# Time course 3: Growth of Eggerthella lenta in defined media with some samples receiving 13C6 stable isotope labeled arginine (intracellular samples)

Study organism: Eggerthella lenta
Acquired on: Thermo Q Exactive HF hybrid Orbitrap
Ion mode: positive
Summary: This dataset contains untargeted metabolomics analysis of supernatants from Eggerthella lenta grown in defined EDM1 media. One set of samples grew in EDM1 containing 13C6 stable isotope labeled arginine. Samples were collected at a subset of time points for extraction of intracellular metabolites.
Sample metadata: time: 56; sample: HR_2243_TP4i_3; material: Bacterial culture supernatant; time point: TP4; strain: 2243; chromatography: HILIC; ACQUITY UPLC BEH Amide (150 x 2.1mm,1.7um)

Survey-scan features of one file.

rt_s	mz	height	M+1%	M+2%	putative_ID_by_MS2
514	100.076	1.8e6	-	-
516	106.050	3.0e7	3	1	C3H7NO3 [M+H]+
516	60.045	3.4e6	3	-
516	88.039	2.2e6	3	-
516	128.032	1.1e6	-	-
516	72.081	1.1e6	-	-
518	268.206	7.7e5	-	-
521	158.027	7.0e6	-	-
522	148.061	2.9e7	-	-
522	149.064	1.9e7	6	1
522	130.050	5.7e6	-	-
522	84.044	3.9e6	6	-	C4H6NO+
522	131.053	3.8e6	3	-
522	102.055	1.7e6	5	-
522	170.043	7.3e5	-	-
524	242.177	1.8e6	8	-
524	74.078	7.9e5	-	-
525	120.104	1.7e6	-	-
525	117.084	2.6e6	-	-
526	118.088	9.4e6	-	-
526	159.077	7.1e6	-	-
526	163.090	2.1e6	-	-
526	165.087	8.0e5	-	-
526	182.123	4.2e8	0	1
526	181.120	1.5e8	-	-
526	164.093	5.2e7	-	-
526	176.103	1.9e7	-	-	Citrulline, C6H13N3O3 [M+H]+
526	177.107	1.5e7	6	1
526	363.239	1.3e7	-	-
526	362.236	9.3e6	-	-
526	180.117	6.0e6	-	-
526	160.080	5.2e6	6	1
526	183.120	4.6e6	-	-
526	121.088	3.6e6	-	-
526	117.085	3.6e6	-	-
526	138.114	2.1e6	-	-
526	361.233	2.0e6	-	-
526	119.072	1.5e6	-	-
526	357.219	1.4e6	-	-
526	165.105	1.2e6	-	-
526	166.094	1.1e6	-	-
526	358.223	9.1e5	-	-
526	165.103	8.4e5	-	-
527	120.104	5.1e6	-	-
527	74.079	3.1e6	-	-
527	165.089	9.1e5	-	-
527	135.114	7.5e5	-	-
527	115.087	9.3e5	-	-	C5H11N2O+
527	77.039	7.9e5	-	-
530	385.221	1.4e6	-	-
531	220.079	1.1e6	-	-
531	384.218	1.1e6	-	-
532	204.105	9.1e6	-	-
532	203.102	3.0e6	-	-
535	211.177	8.1e6	-	-
535	77.039	7.9e5	7	-
537	72.081	1.0e6	5	-
538	91.113	2.2e6	-	-
538	108.140	1.1e6	-	-
539	158.027	7.0e6	-	-
540	91.113	1.1e6	-	-
540	214.085	1.8e6	-	-
544	72.081	7.9e5	-	-
545	158.027	6.5e6	-	-
546	214.102	1.1e6	-	-
548	352.063	1.8e6	-	-
548	353.067	1.2e6	12	9
548	77.039	7.7e5	7	-
549	189.135	8.2e5	7	5	C7H17N4O2+
554	98.984	1.4e6	-	-
558	144.982	1.7e6	5	44
561	110.071	7.8e5	-	-	C5H8N3+
561	100.076	2.1e6	-	-
561	72.081	9.4e5	-	-
562	214.085	2.6e6	-	-
563	158.027	7.3e6	-	-
563	77.039	8.0e5	-	-
566	156.077	2.2e7	6	-	histidine, C6H9N3O2 [M+H]+
566	110.071	2.0e6	5	-	C5H8N3+
566	118.065	3.3e6	-	-
566	214.099	1.4e6	-	-
566	214.102	1.3e6	-	-
567	181.139	2.2e8	-	-
567	175.119	1.2e7	7	-	Arginine, C6H14N4O2 [M+H]+
567	180.136	1.1e7	-	-
567	182.136	3.2e6	-	-
567	110.072	1.6e6	6	-	C5H8N3+
567	183.143	8.6e5	-	-
567	121.088	8.5e5	-	-
567	361.271	6.9e5	-	-
567	135.114	6.9e5	-	-
567	100.076	2.0e6	-	-
567	77.039	8.0e5	6	-
568	214.080	1.7e6	-	-
570	182.123	1.3e6	-	-
571	134.081	1.2e6	-	-
572	147.113	4.1e7	9	1
572	130.086	1.1e7	8	-	C6H12NO2+
572	84.081	2.8e6	7	-	C5H10N+
572	72.081	9.9e5	-	-
573	116.071	9.2e6	-	-	C5H10NO2+
573	115.087	3.1e6	9	-	C5H11N2O+
574	120.104	7.8e7	0	-
574	138.114	4.0e8	-	-
574	121.087	2.6e8	0	-
574	116.071	1.7e7	5	-	C5H10NO2+
574	137.111	1.7e7	-	-
574	74.079	1.2e7	-	-
574	120.084	1.1e7	-	-
574	115.087	5.1e6	6	-	C5H11N2O+
574	275.221	4.3e6	-	-
574	119.100	3.5e6	-	-
574	139.111	2.9e6	-	-
574	140.118	1.8e6	-	-
574	102.093	1.2e6	-	-
574	122.085	9.0e5	-	-
575	70.065	8.9e5	-	-
577	77.039	7.1e5	-	-
580	74.079	2.0e6	-	-
581	156.077	3.2e6	5	-	histidine, C6H9N3O2 [M+H]+
587	72.081	9.8e5	-	-
591	158.027	8.0e6	-	-
591	116.071	1.7e6	-	-
592	214.085	2.6e6	-	-
592	115.087	8.1e5	-	-	C5H11N2O+
592	77.039	8.0e5	7	-
594	241.031	1.4e7	5	8	Cystine, C6H12N2O4S2 [M+H]+
594	121.088	6.3e6	-	-
594	181.139	1.4e6	-	-
594	182.123	9.0e5	-	-
597	158.027	7.5e6	-	-
608	116.071	9.8e5	-	-	C5H9NO2 [M+H]+
609	115.087	7.5e5	-	-	C5H11N2O+
610	77.039	8.7e5	-	-
610	158.027	8.1e6	-	-
610	141.001	3.3e6	-	-
612	214.085	2.8e6	-	-
612	116.071	1.6e6	-	-	C5H9NO2 [M+H]+
614	77.039	8.6e5	8	-
616	77.039	8.8e5	-	-
620	214.102	1.2e6	8	-
624	77.039	8.3e5	8	-
625	214.102	1.2e6	-	-
629	125.986	1.1e6	-	-
631	116.071	1.3e6	-	-	C5H9NO2 [M+H]+
637	214.101	1.3e6	-	-
637	158.027	8.5e6	-	-
637	125.986	1.3e6	-	-
637	84.960	1.1e6	-	-
638	77.039	8.9e5	8	-
638	146.981	7.3e5	-	-
639	214.085	2.7e6	-	-
647	158.027	8.4e6	-	-
647	84.960	1.0e6	-	-
647	116.071	1.5e6	-	-	C5H9NO2 [M+H]+
647	77.039	9.7e5	-	-
647	115.087	9.0e5	-	-	C5H11N2O+
650	84.960	7.9e5	-	-
650	115.087	7.9e5	-	-	C5H11N2O+
651	125.986	9.7e5	-	-
652	84.960	7.8e5	-	-
653	77.039	8.5e5	8	-
656	116.071	1.4e6	-	-	C5H9NO2 [M+H]+
656	72.081	1.0e6	-	-
656	77.039	9.0e5	-	-
660	214.085	2.7e6	-	-
662	116.071	1.4e6	-	-	C5H9NO2 [M+H]+
663	118.065	2.0e6	-	-
670	77.039	9.0e5	8	-
672	214.085	2.9e6	-	-
673	118.065	1.6e6	-	-
676	116.071	1.5e6	-	-	C5H9NO2 [M+H]+
676	72.081	1.0e6	-	-
678	158.027	8.7e6	-	-
679	77.039	8.8e5	6	-
683	116.071	1.5e6	-	-	C5H9NO2 [M+H]+
683	115.087	1.2e6	-	-	C5H11N2O+
683	72.081	1.1e6	-	-
683	77.039	8.6e5	-	-
685	116.071	1.4e6	-	-	C5H9NO2 [M+H]+
687	158.027	8.4e6	-	-
688	214.085	2.9e6	-	-
689	214.080	1.5e6	-	-
689	72.081	9.1e5	-	-
697	118.065	2.2e6	-	-
697	77.039	8.2e5	7	-
697	72.081	9.4e5	-	-
698	95.049	7.2e5	-	-	C6H7O+
702	115.087	1.0e6	-	-	C5H11N2O+
702	77.039	9.5e5	-	-
702	95.049	7.4e5	-	-
706	95.049	7.0e5	-	-
709	115.087	1.1e6	-	-	C5H11N2O+
709	158.027	8.3e6	-	-
709	214.099	1.5e6	10	-
709	72.081	1.0e6	-	-
709	77.039	9.6e5	-	-
714	116.071	1.3e6	-	-	C5H9NO2 [M+H]+
714	77.039	9.1e5	-	-
